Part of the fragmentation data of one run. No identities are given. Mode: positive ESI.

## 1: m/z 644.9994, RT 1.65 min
m/z 216.917 0.451, 222.006 0.589, 277.088 0.785, 282.038 1.000, 326.027 0.510, 346.990 0.490, 350.012 0.647, 371.968 0.431, 383.909 0.451, 394.130 0.628, 401.905 0.608, 425.451 0.647, 440.406 0.431, 442.237 0.431, 451.863 0.412, 457.151 0.490, 468.819 0.667, 484.016 0.687, 498.428 0.510, 503.067 0.510, 508.908 0.510, 509.943 0.549, 512.901 0.608, 557.930 0.628, 578.511 0.451, 603.017 0.569, 607.208 0.647, 644.992 0.804.

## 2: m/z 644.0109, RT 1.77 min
m/z 177.015 0.056, 208.008 0.115, 236.060 0.093, 266.074 0.065, 298.966 0.068, 301.068 0.062, 329.171 0.084, 337.207 0.059, 339.078 0.081, 339.232 0.059, 373.040 0.065, 384.873 0.065, 392.076 0.059, 406.083 0.093, 408.925 0.059, 424.942 0.059, 456.047 0.084, 504.042 0.075, 505.098 0.090, 533.682 0.112, 545.480 0.096, 549.718 0.109, 606.623 0.127, 622.259 0.084, 623.947 0.059, 641.009 0.065, 641.409 0.087, 644.012 1.000.

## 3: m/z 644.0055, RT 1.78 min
m/z 224.057 0.044, 270.065 0.076, 277.197 0.044, 341.928 0.071, 361.020 0.049, 376.900 0.090, 376.940 0.060, 401.889 0.052, 425.849 0.065, 431.040 0.063, 433.937 0.065, 436.123 0.076, 461.004 0.076, 476.897 0.114, 482.490 0.065, 486.959 0.065, 499.508 0.057, 507.899 0.084, 519.045 0.060, 531.888 0.060, 566.939 0.079, 602.012 0.093, 605.168 0.060, 612.108 0.052, 637.085 0.060, 641.270 0.068, 642.330 0.065, 644.005 1.000.

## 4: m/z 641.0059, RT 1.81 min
m/z 299.040 0.568, 313.000 0.659, 329.003 0.591, 340.214 0.636, 361.198 0.614, 373.926 0.727, 397.875 0.682, 404.937 0.636, 429.896 0.591, 432.409 0.636, 435.976 0.977, 455.964 0.500, 476.443 0.659, 484.919 0.614, 489.545 0.568, 493.943 0.591, 523.981 0.705, 525.141 0.500, 525.418 0.568, 529.069 0.568, 539.053 0.727, 545.450 0.977, 553.186 0.500, 553.538 0.705, 601.982 0.614, 602.011 1.000, 617.972 0.591, 641.000 0.614.

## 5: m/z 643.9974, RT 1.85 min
m/z 206.931 0.037, 244.853 0.050, 244.926 0.043, 250.936 0.050, 268.057 0.075, 288.979 0.043, 296.091 0.080, 334.035 0.054, 351.952 0.045, 375.014 0.050, 378.023 0.058, 405.964 0.041, 416.214 0.073, 460.007 0.045, 483.905 0.082, 499.997 0.058, 501.768 0.047, 501.842 0.045, 529.895 0.050, 594.951 0.103, 602.032 0.097, 616.574 0.080, 640.966 0.047, 641.011 0.054, 641.503 0.052, 641.965 0.039, 642.015 0.041, 644.006 1.000.

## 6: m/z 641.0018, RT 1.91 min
m/z 230.953 0.783, 286.056 0.609, 302.078 0.609, 313.205 0.500, 318.003 0.522, 330.199 0.522, 341.185 0.609, 372.392 0.717, 376.905 0.478, 391.957 0.848, 411.968 0.543, 427.473 0.565, 431.528 0.457, 436.856 0.435, 445.941 0.457, 447.985 0.478, 460.490 0.478, 472.063 0.674, 512.972 0.804, 524.287 0.609, 527.004 0.609, 558.657 1.000, 559.959 0.457, 563.033 0.543, 571.446 0.630, 603.990 0.500, 621.279 0.587, 640.993 0.478.

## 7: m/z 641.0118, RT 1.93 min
m/z 84.046 0.525, 205.074 0.825, 226.155 0.575, 253.007 0.525, 378.056 0.550, 384.998 0.625, 391.448 0.675, 399.223 0.600, 423.023 0.600, 430.985 0.925, 434.529 0.600, 435.308 0.950, 437.983 0.625, 442.078 1.000, 450.418 0.775, 455.987 0.575, 501.001 0.675, 527.786 0.550, 538.627 0.750, 538.939 0.625, 559.454 0.575, 562.017 0.550, 580.885 0.825, 582.006 0.675, 597.496 0.750, 606.445 0.575, 615.710 0.700, 622.043 0.550.

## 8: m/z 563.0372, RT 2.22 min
m/z 215.081 0.040, 271.031 0.037, 292.966 0.039, 293.015 1.000, 294.019 0.102, 295.012 0.189, 310.981 0.038, 311.022 0.064, 318.964 0.038, 327.002 0.031, 363.012 0.036, 367.972 0.033, 369.340 0.032, 391.067 0.031, 410.839 0.036, 471.381 0.037, 542.146 0.033.

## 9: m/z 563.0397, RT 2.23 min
m/z 190.093 0.031, 271.030 0.099, 291.149 0.032, 291.197 0.039, 292.960 0.060, 293.014 1.000, 294.019 0.172, 294.810 0.032, 295.029 0.040, 311.024 0.081, 326.982 0.041, 334.029 0.038, 363.008 0.100, 391.035 0.033, 456.922 0.032, 472.921 0.031, 504.554 0.034.

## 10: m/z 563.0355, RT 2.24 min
m/z 156.015 0.036, 213.125 0.034, 266.028 0.036, 271.030 0.047, 271.046 0.047, 271.908 0.034, 288.054 0.048, 291.120 0.033, 292.938 0.055, 293.014 1.000, 294.016 0.102, 295.021 0.074, 311.020 0.106, 314.995 0.058, 338.083 0.040, 341.129 0.041, 343.713 0.034, 363.015 0.054, 403.098 0.044, 435.946 0.041, 463.700 0.036, 477.488 0.052, 481.039 0.034, 484.044 0.043, 501.087 0.036, 522.786 0.043, 525.006 0.045, 559.918 0.050.

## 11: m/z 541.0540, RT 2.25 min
m/z 92.048 0.089, 136.068 0.055, 156.010 0.906, 202.027 0.058, 211.839 0.063, 223.063 0.084, 271.032 1.000, 272.028 0.178, 273.033 0.086, 283.026 0.058, 283.983 0.094, 284.056 0.063, 288.997 0.071, 301.154 0.060, 332.167 0.079, 347.924 0.071, 357.063 0.065, 389.706 0.079, 395.938 0.073, 408.065 0.123, 422.944 0.086, 454.023 0.060, 456.059 0.092, 471.159 0.068, 474.939 0.073, 490.468 0.081, 508.946 0.065, 538.183 0.058.

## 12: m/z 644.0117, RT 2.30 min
m/z 257.243 0.096, 301.126 0.076, 309.114 0.082, 332.117 0.105, 335.328 0.070, 347.054 0.073, 353.057 0.073, 353.963 0.082, 358.173 0.082, 358.388 0.073, 427.079 0.070, 459.900 0.120, 461.023 0.093, 465.527 0.073, 466.443 0.067, 495.295 0.087, 514.836 0.085, 544.458 0.070, 546.902 0.082, 567.616 0.087, 568.266 0.070, 570.877 0.087, 585.254 0.085, 589.889 0.070, 602.041 0.105, 606.544 0.070, 622.028 0.149, 644.009 1.000.

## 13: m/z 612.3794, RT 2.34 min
m/z 75.024 0.077, 98.922 0.121, 118.061 0.094, 118.084 1.000, 150.037 0.077, 168.087 0.088, 194.087 0.077, 197.014 0.074, 197.048 0.108, 247.069 0.081, 259.929 0.101, 284.128 0.084, 318.865 0.074, 331.997 0.104, 378.424 0.081, 381.678 0.077, 397.713 0.074, 405.110 0.108, 409.217 0.094, 425.834 0.101, 440.950 0.074, 445.015 0.121, 452.698 0.101, 489.424 0.084, 495.289 0.205, 502.120 0.098, 574.751 0.077, 609.783 0.108.

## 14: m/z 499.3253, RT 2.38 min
m/z 155.118 0.048, 225.090 0.053, 226.100 0.048, 227.099 0.032, 467.271 0.071, 479.263 0.047, 496.238 0.051, 496.300 1.000, 497.303 0.367, 499.328 0.235.

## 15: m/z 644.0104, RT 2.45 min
m/z 140.071 0.074, 205.064 0.061, 321.039 0.053, 325.114 0.088, 331.214 0.056, 345.199 0.053, 352.933 0.064, 358.426 0.130, 363.138 0.058, 382.877 0.061, 413.981 0.064, 414.064 0.085, 422.054 0.061, 436.003 0.074, 447.033 0.053, 448.172 0.058, 448.436 0.072, 449.955 0.053, 461.173 0.066, 476.873 0.074, 522.962 0.053, 550.455 0.061, 568.140 0.074, 606.007 0.117, 618.233 0.064, 641.008 0.056, 641.487 0.058, 644.012 1.000.

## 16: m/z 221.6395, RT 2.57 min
m/z 103.053 0.037, 107.048 1.000, 108.047 0.056, 112.110 0.046, 119.052 0.033, 121.064 0.079, 166.134 0.037, 206.119 0.458, 207.122 0.071.

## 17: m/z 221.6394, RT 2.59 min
m/z 100.075 0.083, 107.048 1.000, 108.052 0.119, 121.066 0.124, 149.058 0.076, 206.118 0.357, 207.121 0.073.

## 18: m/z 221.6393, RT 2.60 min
m/z 107.025 0.066, 107.048 1.000, 108.051 0.127, 121.062 0.041, 149.060 0.030, 206.117 0.366, 207.121 0.086.

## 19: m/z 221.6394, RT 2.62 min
m/z 81.069 0.041, 100.075 0.066, 101.082 0.041, 107.049 1.000, 107.995 0.101, 108.053 0.062, 118.045 0.033, 121.064 0.093, 124.074 0.048, 126.101 0.045, 138.094 0.054, 139.105 0.062, 148.997 0.039, 149.067 0.037, 161.000 0.033, 168.974 0.041, 173.114 0.043, 173.997 0.043, 180.946 0.045, 182.025 0.043, 193.001 0.048, 197.134 0.066, 206.088 0.045, 206.119 0.229, 207.121 0.116, 208.124 0.058, 220.133 0.035.

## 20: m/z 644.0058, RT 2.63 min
m/z 252.928 0.068, 300.165 0.071, 331.048 0.063, 336.888 0.074, 351.001 0.068, 351.073 0.077, 365.134 0.066, 382.397 0.134, 402.425 0.085, 452.077 0.091, 469.532 0.103, 487.557 0.063, 490.843 0.085, 509.014 0.085, 513.980 0.071, 532.125 0.103, 536.908 0.074, 538.045 0.071, 540.146 0.105, 541.074 0.094, 570.632 0.068, 581.095 0.068, 582.044 0.091, 601.999 0.068, 615.988 0.105, 641.007 0.177, 641.438 0.080, 644.009 1.000.

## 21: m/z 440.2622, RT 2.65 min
m/z 119.051 0.196, 140.070 0.114, 147.044 0.277, 163.072 0.103, 178.107 0.111, 206.119 1.000, 220.132 0.177, 237.035 0.096, 269.940 0.111, 276.213 0.133, 276.950 0.089, 277.200 0.114, 278.191 0.159, 279.067 0.089, 284.009 0.100, 292.201 0.244, 294.214 0.258, 295.216 0.148, 295.845 0.092, 331.215 0.155, 332.015 0.148, 355.963 0.148, 362.936 0.111, 365.932 0.089, 369.097 0.100, 396.767 0.092, 422.053 0.114, 438.246 0.118.

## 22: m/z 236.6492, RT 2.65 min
m/z 85.064 0.076, 107.046 0.427, 113.132 0.100, 116.981 0.076, 118.918 0.079, 120.063 0.107, 122.037 0.076, 131.088 0.135, 137.059 1.000, 140.103 0.076, 151.071 0.072, 163.029 0.055, 169.916 0.072, 179.072 0.076, 204.945 0.083, 205.137 0.065, 206.067 0.100, 206.113 0.138, 207.019 0.114, 211.069 0.055, 213.925 0.100, 224.148 0.114, 231.935 0.069, 233.071 0.069, 235.046 0.090.

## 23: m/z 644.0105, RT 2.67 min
m/z 288.997 0.105, 321.035 0.099, 331.197 0.085, 338.200 0.092, 353.131 0.092, 363.039 0.082, 387.122 0.085, 426.948 0.099, 446.978 0.088, 450.537 0.109, 452.528 0.092, 465.945 0.099, 479.521 0.109, 483.112 0.095, 490.090 0.095, 496.705 0.150, 522.990 0.092, 526.174 0.109, 530.766 0.095, 576.467 0.088, 578.984 0.082, 598.083 0.109, 599.460 0.092, 601.956 0.095, 603.016 0.126, 622.042 0.160, 638.182 0.095, 644.014 1.000.

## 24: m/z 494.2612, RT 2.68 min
m/z 91.047 0.041, 132.993 0.044, 149.016 0.056, 154.102 0.047, 181.022 0.080, 187.108 0.042, 211.027 0.039, 223.087 0.042, 224.127 0.042, 245.114 0.058, 294.975 0.037, 300.122 0.041, 305.062 0.047, 312.978 0.046, 326.058 0.041, 337.112 0.058, 345.052 0.044, 359.181 0.059, 373.015 0.042, 376.068 0.041, 378.997 0.058, 405.042 0.052, 420.215 0.063, 452.790 0.059, 473.453 0.061, 488.043 0.042, 492.083 0.051, 494.264 1.000.

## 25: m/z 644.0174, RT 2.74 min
m/z 174.007 0.044, 190.977 0.043, 251.966 0.057, 331.877 0.043, 334.075 0.052, 359.195 0.048, 375.954 0.065, 445.128 0.054, 477.939 0.043, 484.986 0.044, 493.035 0.041, 509.687 0.044, 513.003 0.067, 516.782 0.057, 526.610 0.050, 526.748 0.046, 530.465 0.061, 533.135 0.043, 533.573 0.054, 546.003 0.052, 558.023 0.041, 596.901 0.044, 602.031 0.183, 611.971 0.041, 640.985 0.085, 641.312 0.059, 642.491 0.059, 644.012 1.000.

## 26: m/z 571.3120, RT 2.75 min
m/z 107.050 0.122, 183.118 0.089, 206.117 0.357, 207.120 0.068, 248.936 0.080, 277.197 0.117, 294.219 0.148, 295.216 0.066, 296.232 0.113, 356.764 0.070, 360.235 0.253, 379.238 0.073, 405.242 0.085, 406.235 0.068, 407.128 0.089, 423.274 0.120, 424.851 0.070, 442.261 0.272, 466.767 0.077, 494.386 0.075, 502.401 0.070, 535.172 0.103, 551.685 0.073, 556.117 0.068, 561.277 0.089, 564.443 0.070, 569.312 0.873, 571.312 1.000.

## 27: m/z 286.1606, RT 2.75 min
m/z 77.036 0.077, 97.063 0.069, 100.080 0.061, 107.048 1.000, 108.052 0.061, 113.054 0.056, 124.075 0.080, 136.006 0.059, 173.010 0.069, 183.111 0.056, 184.095 0.136, 187.102 0.053, 188.987 0.085, 189.131 0.064, 197.086 0.061, 198.152 0.067, 203.129 0.147, 206.119 0.440, 207.123 0.131, 208.122 0.080, 212.134 0.208, 212.172 0.072, 215.054 0.053, 219.025 0.061, 222.905 0.072, 250.225 0.091, 261.029 0.069, 261.834 0.072.

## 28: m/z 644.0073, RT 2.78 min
m/z 122.055 0.101, 150.091 0.079, 280.109 0.082, 292.932 0.085, 293.924 0.082, 314.163 0.088, 329.192 0.091, 331.997 0.098, 334.934 0.082, 369.453 0.091, 375.154 0.079, 391.876 0.076, 412.998 0.076, 434.918 0.079, 443.171 0.076, 489.192 0.091, 491.162 0.079, 529.069 0.088, 541.879 0.076, 553.039 0.073, 569.052 0.088, 575.507 0.107, 581.732 0.095, 608.309 0.076, 641.019 0.142, 641.232 0.076, 642.005 0.110, 644.013 1.000.

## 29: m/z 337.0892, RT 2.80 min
m/z 115.058 0.262, 152.967 0.333, 166.906 0.250, 185.018 0.464, 195.020 0.286, 206.129 0.274, 218.900 0.274, 222.081 0.310, 237.142 0.667, 238.966 0.417, 244.999 0.298, 249.101 0.226, 250.926 0.405, 265.185 0.274, 269.018 0.238, 269.081 0.250, 280.931 0.214, 290.129 0.274, 295.043 0.286, 296.110 0.202, 299.075 0.393, 303.049 0.274, 311.992 0.214, 313.205 0.226, 319.205 0.274, 331.215 1.000, 332.379 0.405, 335.134 0.238.

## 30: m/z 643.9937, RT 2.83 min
m/z 127.097 0.500, 130.071 0.484, 196.141 0.387, 220.025 0.532, 222.071 0.581, 243.134 0.516, 245.943 0.500, 254.155 0.387, 297.998 0.678, 323.029 0.420, 349.000 0.387, 351.963 0.500, 404.017 0.387, 418.208 0.452, 429.004 0.468, 439.026 0.403, 445.701 0.484, 498.505 0.436, 506.358 0.420, 515.945 0.387, 516.404 0.516, 517.826 0.452, 540.008 0.403, 545.123 0.420, 562.997 0.581, 610.312 0.387, 641.003 1.000, 642.002 0.484.

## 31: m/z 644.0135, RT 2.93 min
m/z 165.059 0.023, 250.028 0.027, 250.132 0.035, 279.222 0.028, 282.954 0.027, 309.119 0.028, 348.414 0.025, 391.009 0.042, 431.798 0.025, 439.738 0.030, 466.054 0.026, 476.995 0.035, 488.657 0.039, 535.364 0.027, 552.227 0.024, 553.109 0.028, 553.536 0.037, 560.589 0.034, 561.840 0.036, 564.336 0.026, 572.125 0.024, 582.465 0.030, 584.085 0.026, 602.532 0.037, 641.001 0.112, 641.446 0.026, 641.813 0.030, 644.011 1.000.

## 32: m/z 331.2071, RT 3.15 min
m/z 83.086 0.075, 115.053 0.038, 131.103 0.048, 139.075 0.052, 149.058 0.127, 162.998 0.038, 177.037 0.048, 215.146 0.038, 224.939 0.039, 225.023 0.041, 241.162 0.048, 244.918 0.041, 249.064 0.041, 251.918 0.052, 252.107 0.038, 271.745 0.045, 272.986 0.061, 286.977 0.039, 287.992 0.047, 291.002 0.054, 300.048 0.068, 305.945 0.054, 307.022 0.057, 313.092 0.054, 318.960 0.056, 323.702 0.054, 329.176 0.131, 331.210 1.000.

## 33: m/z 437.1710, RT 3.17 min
m/z 86.098 0.081, 125.062 0.063, 147.045 0.106, 160.989 0.065, 167.069 0.073, 185.022 0.065, 219.033 0.076, 226.091 0.073, 238.970 0.098, 245.031 0.091, 251.070 0.081, 275.033 0.068, 296.292 0.076, 300.065 0.068, 306.094 0.093, 310.160 0.103, 324.103 0.083, 328.377 0.086, 349.069 0.116, 355.085 0.121, 355.130 0.083, 366.089 0.128, 378.104 0.509, 379.274 0.083, 390.970 0.083, 420.146 0.154, 421.148 0.176, 437.175 1.000.

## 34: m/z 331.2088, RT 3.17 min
m/z 149.060 0.217, 154.063 0.046, 162.056 0.090, 162.992 0.048, 194.083 0.058, 195.001 0.048, 198.993 0.046, 205.086 0.051, 207.005 0.094, 215.822 0.065, 228.929 0.053, 244.063 0.074, 248.989 0.062, 265.039 0.051, 265.152 0.048, 272.062 0.051, 274.899 0.051, 277.149 0.055, 285.179 0.065, 286.919 0.051, 286.985 0.053, 288.950 0.051, 290.916 0.051, 315.855 0.071, 328.679 0.076, 329.105 0.076, 329.197 0.152, 331.209 1.000.

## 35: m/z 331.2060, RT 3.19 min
m/z 102.064 0.062, 137.065 0.062, 149.057 0.176, 174.049 0.039, 194.090 0.047, 196.154 0.062, 208.048 0.050, 223.017 0.060, 229.036 0.047, 237.931 0.047, 239.023 0.041, 246.966 0.043, 255.120 0.047, 259.165 0.060, 259.971 0.047, 265.256 0.062, 271.079 0.069, 278.924 0.045, 279.061 0.047, 279.950 0.052, 290.987 0.036, 300.988 0.049, 308.047 0.043, 308.918 0.045, 309.301 0.062, 311.070 0.049, 329.201 0.114, 331.211 1.000.

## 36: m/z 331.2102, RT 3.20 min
m/z 98.976 0.161, 126.099 0.092, 129.093 0.075, 140.002 0.079, 143.038 0.075, 147.111 0.095, 149.060 0.066, 152.062 0.075, 154.069 0.154, 171.122 0.079, 211.118 0.128, 211.985 0.118, 250.977 0.089, 253.976 0.085, 257.107 0.082, 261.019 0.072, 265.074 0.069, 280.983 0.089, 287.073 0.075, 289.017 0.079, 289.907 0.079, 304.191 0.111, 308.941 0.075, 310.223 0.079, 313.132 0.069, 328.409 0.079, 329.196 0.223, 331.211 1.000.

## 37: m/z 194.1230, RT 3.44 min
m/z 98.985 0.228, 134.979 0.380, 135.045 1.000, 163.090 0.435, 169.007 0.369, 170.943 0.402, 171.008 0.369, 192.029 0.380.

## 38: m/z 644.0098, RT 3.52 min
m/z 153.025 0.106, 174.134 0.085, 194.968 0.085, 215.099 0.076, 218.850 0.103, 244.924 0.076, 303.165 0.076, 316.958 0.112, 368.915 0.082, 375.435 0.100, 390.234 0.097, 395.975 0.088, 395.998 0.115, 409.027 0.076, 419.917 0.076, 449.034 0.082, 459.174 0.118, 459.655 0.121, 485.099 0.082, 516.512 0.115, 531.181 0.100, 543.999 0.088, 544.054 0.091, 562.005 0.082, 622.017 0.079, 640.987 0.166, 641.348 0.157, 644.007 1.000.

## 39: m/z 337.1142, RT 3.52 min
m/z 126.049 0.550, 163.989 0.525, 169.131 0.775, 172.976 0.750, 180.099 0.450, 181.947 0.550, 186.050 0.550, 207.137 0.550, 211.062 1.000, 223.940 0.575, 229.049 0.500, 231.938 0.850, 235.963 0.750, 237.133 0.525, 257.967 0.650, 267.970 0.500, 284.069 0.500, 289.011 0.550, 290.971 0.500, 291.998 0.675, 307.101 0.475, 308.909 0.475, 317.874 0.475, 318.001 0.550, 323.087 0.750, 324.143 0.750, 331.212 0.825, 332.238 1.000.

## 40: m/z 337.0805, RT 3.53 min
m/z 109.100 0.440, 136.926 0.620, 144.101 0.560, 156.965 0.340, 164.069 0.420, 177.055 0.600, 181.088 0.360, 188.961 0.420, 194.003 0.460, 198.933 0.420, 214.898 0.440, 235.015 0.600, 236.894 0.420, 240.953 0.560, 245.079 0.440, 246.119 0.400, 248.018 0.560, 280.097 0.380, 285.025 0.480, 287.769 1.000, 289.976 0.520, 296.115 0.580, 298.315 0.420, 306.949 0.320, 311.119 0.540, 317.027 0.460, 318.087 0.520, 325.081 0.640.

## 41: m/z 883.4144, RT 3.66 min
m/z 201.061 0.228, 245.119 0.114, 280.072 0.145, 291.067 0.163, 315.136 0.104, 323.091 1.000, 324.090 0.190, 439.193 0.194, 440.169 0.093, 441.254 0.104, 473.190 0.100, 492.075 0.100, 511.748 0.104, 515.428 0.093, 569.595 0.114, 590.214 0.107, 596.349 0.093, 613.315 0.104, 617.249 0.744, 618.259 0.294, 619.258 0.225, 650.713 0.104, 658.939 0.114, 668.312 0.093, 736.305 0.097, 738.957 0.104, 754.180 0.114, 883.407 0.602.

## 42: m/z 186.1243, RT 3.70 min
m/z 75.026 0.146, 95.015 0.089, 117.984 0.093, 127.091 0.212, 128.947 0.076, 143.935 0.066, 144.999 0.056, 145.102 0.096, 146.104 0.060, 162.081 0.076, 163.115 1.000, 168.119 0.093, 169.019 0.063, 172.087 0.056, 173.913 0.070, 174.985 0.056, 178.996 0.079, 181.016 0.119, 181.124 0.344.

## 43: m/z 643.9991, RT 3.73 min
m/z 102.053 0.062, 159.115 0.070, 187.075 0.062, 189.034 0.083, 189.131 0.090, 201.944 0.068, 254.921 0.070, 267.896 0.080, 291.136 0.065, 322.839 0.065, 330.892 0.068, 353.963 0.060, 389.006 0.085, 398.092 0.060, 419.710 0.147, 429.295 0.060, 430.919 0.075, 439.023 0.083, 443.194 0.062, 463.149 0.060, 483.053 0.068, 555.125 0.083, 573.123 0.070, 590.239 0.068, 602.026 0.117, 623.791 0.070, 641.319 0.080, 644.007 1.000.

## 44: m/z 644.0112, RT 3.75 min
m/z 129.095 0.055, 147.110 0.055, 157.129 0.055, 214.091 0.066, 216.966 0.058, 297.033 0.064, 299.141 0.068, 369.980 0.056, 384.425 0.068, 418.242 0.055, 475.173 0.066, 533.906 0.056, 539.077 0.064, 541.292 0.068, 543.628 0.068, 560.330 0.072, 575.740 0.068, 580.916 0.079, 581.036 0.075, 584.510 0.056, 607.184 0.058, 619.167 0.056, 621.949 0.066, 622.190 0.060, 634.663 0.066, 638.770 0.068, 641.013 0.137, 644.011 1.000.

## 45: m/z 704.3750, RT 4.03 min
m/z 109.088 0.095, 196.939 0.092, 259.963 0.083, 266.916 0.083, 279.122 0.098, 289.119 0.083, 299.142 0.114, 343.168 0.834, 344.174 0.193, 394.215 0.089, 395.016 0.092, 416.091 0.095, 436.407 0.104, 436.947 0.089, 439.477 0.092, 486.077 0.089, 512.980 0.092, 585.199 0.098, 591.322 0.347, 592.327 0.230, 639.695 0.110, 643.929 0.098, 644.009 1.000, 661.231 0.110, 663.388 0.089, 667.349 0.089, 673.569 0.117, 683.184 0.089.

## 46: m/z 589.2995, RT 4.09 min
m/z 178.087 0.143, 200.997 0.152, 240.100 0.152, 301.155 0.257, 315.075 0.186, 333.179 0.266, 343.164 0.958, 344.176 0.300, 346.191 0.257, 347.175 0.152, 349.055 0.148, 391.188 0.262, 406.215 0.451, 418.704 0.165, 421.237 0.190, 423.962 0.160, 448.204 0.173, 462.201 0.312, 464.218 0.607, 465.219 0.152, 466.235 0.473, 467.241 0.232, 483.158 0.177, 502.691 0.156, 509.200 0.186, 529.270 0.207, 587.284 0.409, 589.291 1.000.

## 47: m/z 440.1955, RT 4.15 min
m/z 89.031 0.036, 117.033 0.103, 145.029 0.069, 145.099 0.032, 149.052 0.036, 163.044 0.041, 175.040 0.033, 176.960 0.041, 177.055 1.000, 178.061 0.050, 182.971 0.046, 228.064 0.043, 248.072 0.038, 266.047 0.037, 275.111 0.036, 283.200 0.039, 308.072 0.080, 325.103 0.039, 351.074 0.094, 379.126 0.041, 395.469 0.033, 396.203 0.033, 399.408 0.044, 401.025 0.037, 401.301 0.050, 403.481 0.046, 414.220 0.037, 438.432 0.038.

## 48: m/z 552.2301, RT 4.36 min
m/z 149.133 0.099, 161.136 0.070, 193.046 0.068, 201.169 0.068, 241.110 0.072, 269.112 0.112, 331.159 0.077, 395.224 0.162, 396.228 0.070, 406.092 0.079, 413.237 0.653, 414.239 0.143, 418.157 0.072, 420.920 0.068, 429.125 0.070, 431.238 0.200, 432.251 0.101, 449.265 0.103, 491.832 0.077, 493.147 0.079, 493.207 0.099, 495.195 0.077, 511.201 0.480, 512.198 0.134, 529.213 1.000, 530.225 0.390, 531.212 0.151, 550.215 0.077.

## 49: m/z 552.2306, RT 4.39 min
m/z 149.133 0.036, 215.177 0.048, 249.081 0.046, 271.100 0.042, 337.069 0.040, 347.209 0.053, 355.200 0.040, 367.072 0.050, 395.228 0.088, 396.229 0.154, 411.110 0.041, 413.236 0.403, 414.232 0.130, 429.130 0.042, 431.247 0.192, 432.258 0.085, 449.255 0.039, 475.178 0.039, 493.192 0.185, 494.195 0.073, 495.197 0.046, 511.203 0.463, 512.201 0.058, 529.211 1.000, 530.216 0.193, 531.219 0.133, 544.252 0.038, 552.233 0.047.

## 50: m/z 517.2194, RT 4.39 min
m/z 118.989 0.088, 142.938 1.000, 162.118 0.105, 162.993 0.088, 171.001 0.122, 175.149 0.252, 176.932 0.099, 195.137 0.133, 203.011 0.078, 238.113 0.082, 285.109 0.078, 334.198 0.109, 355.183 0.099, 370.376 0.082, 383.329 0.088, 383.369 0.082, 398.844 0.082, 412.087 0.139, 414.118 0.078, 421.187 0.092, 423.867 0.102, 426.107 0.078, 450.953 0.116, 467.430 0.085, 477.723 0.082, 502.063 0.078, 515.271 0.082, 517.224 0.609.

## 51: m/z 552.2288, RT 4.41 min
m/z 135.116 0.049, 140.069 0.038, 175.149 0.042, 189.169 0.045, 193.040 0.048, 321.129 0.072, 323.152 0.038, 347.059 0.036, 395.228 0.158, 396.232 0.038, 413.235 0.362, 414.240 0.170, 431.246 0.212, 432.247 0.092, 433.249 0.038, 450.253 0.050, 467.019 0.037, 493.191 0.186, 494.199 0.051, 495.199 0.091, 497.148 0.038, 511.212 0.260, 512.204 0.124, 529.214 1.000, 530.225 0.208, 531.213 0.164, 531.281 0.040, 552.236 0.045.

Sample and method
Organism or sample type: Homo sapiens
Mass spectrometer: impact
Clinical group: healthy
Method: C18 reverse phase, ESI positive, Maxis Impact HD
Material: feces
Extract: ethanol-water (9:1)
Time: day 0
Study: Malawi Legume Study
